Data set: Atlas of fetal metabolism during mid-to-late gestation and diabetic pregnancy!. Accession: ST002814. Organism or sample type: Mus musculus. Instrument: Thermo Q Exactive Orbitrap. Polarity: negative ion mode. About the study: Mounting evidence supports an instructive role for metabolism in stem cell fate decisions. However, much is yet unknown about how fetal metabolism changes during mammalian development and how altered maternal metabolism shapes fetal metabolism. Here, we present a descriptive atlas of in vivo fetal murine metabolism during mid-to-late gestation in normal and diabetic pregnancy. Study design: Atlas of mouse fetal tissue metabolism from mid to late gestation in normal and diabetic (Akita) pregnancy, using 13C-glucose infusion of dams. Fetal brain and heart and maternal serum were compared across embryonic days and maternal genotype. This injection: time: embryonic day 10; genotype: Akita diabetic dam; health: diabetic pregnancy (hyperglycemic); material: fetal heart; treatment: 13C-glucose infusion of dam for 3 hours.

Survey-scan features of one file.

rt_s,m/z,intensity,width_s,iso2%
672,213.0031,3.9e4,21,-
672,307.9943,2.5e4,76,-
672,174.9166,2.4e4,80,-
672,245.0295,2.3e4,55,-
672,261.0245,1.9e4,24,-
672,176.0204,1.9e4,24,-
672,195.0500,1.6e4,65,-
672,266.0300,1.5e4,45,-
676,198.0145,2.2e5,17,-
676,158.9426,1.4e5,83,-
676,116.9815,9.9e4,24,-
676,126.0294,8.7e4,17,-
676,182.9875,7.1e4,38,-
676,224.9148,6.8e4,80,-
676,178.0246,6.3e4,20,-
676,161.0441,5.4e4,41,-
676,204.0039,3.0e4,28,-
676,294.9045,1.6e4,42,-
676,280.0455,1.3e4,17,-
679,286.0124,6.9e4,83,-
679,152.9256,6.4e4,86,-
679,192.9184,5.6e4,83,-
679,99.0073,5.4e4,17,-
679,176.9406,3.1e4,83,-
679,300.8839,1.9e4,69,-
679,386.0326,1.9e4,17,-
679,264.9076,1.8e4,76,-
679,238.8966,1.7e4,69,-
679,330.8784,1.5e4,56,-
679,276.8655,1.3e4,42,-
679,289.0563,1.2e4,83,-
683,234.0035,5.8e4,28,-
683,117.0324,3.7e4,17,-
683,117.0222,2.5e4,14,-
683,182.9814,1.7e4,41,-
683,234.9252,1.6e4,83,-
683,216.9147,1.6e4,66,-
686,163.9976,3.8e5,24,-
686,197.0080,2.2e5,21,-
686,182.9342,7.8e4,49,-
686,223.0236,7.1e4,21,-
686,179.0199,3.9e4,21,-
686,253.0381,3.1e4,17,-
686,223.0097,2.9e4,24,-
686,317.8364,2.1e4,17,-
686,330.0382,2.1e4,80,-
686,226.0096,1.7e4,48,-
686,172.9568,1.6e4,69,-
686,316.8264,1.4e4,14,-
690,240.8699,3.0e5,21,-
690,162.8921,2.7e5,21,-
690,238.8692,2.2e5,21,-
690,237.8702,2.1e5,21,-
690,234.8712,1.8e5,21,-
690,160.8913,1.8e5,21,-
690,159.8925,1.6e5,21,-
690,156.8934,1.6e5,21,-
690,239.8705,1.2e5,21,-
690,242.8719,1.2e5,21,-
690,164.8941,1.1e5,21,-
690,236.8692,1.1e5,21,-
690,161.8927,1.1e5,21,-
690,158.8917,1.0e5,21,-
690,222.0146,6.7e4,38,-
690,242.8590,4.0e4,17,-
690,214.0344,2.5e4,28,-
690,320.8361,2.5e4,21,-
690,322.8248,2.3e4,14,-
690,239.8598,2.3e4,17,-
690,262.8521,1.9e4,14,-
690,242.0297,1.9e4,21,-
690,236.8606,1.8e4,21,-
690,320.8247,1.7e4,14,-
690,244.8610,1.7e4,14,-
690,318.8354,1.7e4,14,-
690,241.8692,1.6e4,14,-
690,241.8596,1.6e4,14,-
690,314.8377,1.5e4,14,-
690,251.0188,1.4e4,14,-
690,184.9686,1.4e4,35,-
690,170.0447,1.3e4,35,-
693,127.0134,2.0e5,21,-
693,189.0029,7.7e4,21,-
693,156.0288,6.7e4,21,-
693,111.0185,6.4e4,24,-
693,236.0191,2.6e4,25,-
693,190.0131,2.3e4,24,-
693,228.0040,2.0e4,45,-
693,226.9935,2.0e4,21,-
693,258.8908,1.8e4,76,-
693,231.0137,1.4e4,55,-
693,192.0288,1.3e4,21,-
697,156.0037,4.4e5,21,-
697,579.0252,3.8e5,17,-
697,585.0453,1.9e5,17,19
697,582.0352,1.3e5,17,-
697,581.0317,1.2e5,17,-
697,112.0138,7.8e4,21,-
697,584.0418,7.1e4,17,-
697,182.9549,6.9e4,157,-
697,183.0281,5.4e4,31,-
697,289.0091,2.5e4,17,-
697,588.0551,2.4e4,17,-
697,159.1126,2.3e4,20,-
697,340.0160,2.2e4,14,-
697,187.1191,2.1e4,24,-
697,218.0296,2.0e4,45,-
697,607.0283,1.8e4,17,-
697,261.0610,1.7e4,17,-
697,698.9847,1.7e4,14,-
697,185.0266,1.7e4,58,-
697,96.9934,1.6e4,28,-
697,292.0197,1.6e4,24,-
700,129.0179,3.6e5,17,-
700,173.0078,2.3e5,28,-
700,207.9876,9.6e4,24,-
700,225.9983,7.2e4,17,-
700,182.0083,6.4e4,17,-
700,235.0239,4.7e4,17,-
700,180.0289,4.2e4,24,-
700,601.0076,3.1e4,21,-
700,249.0245,2.2e4,35,-
700,268.0205,1.5e4,24,-
700,265.0094,1.5e4,24,-
700,267.0252,1.5e4,28,-
700,181.0133,1.4e4,14,-
700,266.0045,1.4e4,34,-
700,275.0403,1.3e4,48,-
704,225.0030,1.5e5,17,-
704,240.0141,3.6e4,52,-
704,189.9805,3.2e4,20,-
704,140.9766,3.1e4,80,-
704,206.9924,2.8e4,20,-
704,237.0394,1.7e4,17,-
704,521.9815,1.4e4,31,-
704,227.0186,1.2e4,28,-
707,194.9047,3.7e5,28,-
707,196.8936,2.6e5,34,-
707,166.0133,2.5e5,24,-
707,182.9562,6.9e4,73,-
707,156.9418,5.3e4,83,-
707,247.0089,5.2e4,21,-
707,195.9046,5.0e4,31,-
707,222.9986,4.6e4,48,-
707,272.8825,3.4e4,28,-
707,197.8938,3.1e4,31,-
707,274.8716,2.6e4,24,-
707,96.9789,2.3e4,86,-
707,184.9530,1.8e4,38,-
707,255.0251,1.7e4,28,-
707,307.9805,1.5e4,17,-
707,260.0192,1.4e4,34,-
707,196.0237,1.2e4,34,-
710,231.0045,3.9e4,219,-
710,249.9987,3.0e4,24,-
710,134.8932,2.7e4,45,-
710,358.8856,1.7e4,65,-
710,192.9105,1.7e4,31,-
710,309.9287,1.2e4,17,-
714,182.9869,4.9e4,17,-
714,316.8889,2.8e4,38,-
714,178.8832,2.3e4,34,-
714,116.9133,2.0e4,41,-
714,239.0226,1.7e4,17,-
714,228.9309,1.7e4,66,-
714,290.0289,1.4e4,76,-
714,206.9487,1.3e4,76,-
714,268.0704,1.3e4,17,-
717,117.9272,1.9e5,34,-
717,207.0036,8.4e4,21,-
717,114.9326,7.9e4,38,-
717,216.8527,6.8e4,28,-
717,139.9737,6.1e4,21,-
717,240.9073,5.2e4,21,-
717,118.9254,4.9e4,34,-
717,323.1450,3.6e4,24,-
717,390.9510,2.5e4,21,-
717,280.9090,2.2e4,75,-
717,222.9140,2.1e4,80,-
717,236.8865,1.8e4,34,-
717,99.9243,1.8e4,51,-
717,217.8529,1.6e4,21,-
717,380.8677,1.4e4,58,-
717,257.0296,1.3e4,55,-
717,156.9197,1.2e4,34,-
717,204.9120,1.2e4,73,-
721,204.0039,7.4e4,24,-
721,204.0139,6.4e4,21,-
721,140.9770,3.3e4,21,-
721,132.0288,3.1e4,24,-
721,184.9880,2.6e4,82,-
721,163.0137,2.5e4,21,-
721,222.9240,2.5e4,48,-
721,300.9015,2.4e4,38,-
721,116.9408,2.1e4,34,-
721,184.9367,1.2e4,130,-
724,182.9293,2.9e4,48,-
724,190.9975,2.3e4,24,-
724,179.0338,1.9e4,34,-
724,121.0427,1.7e4,119,-
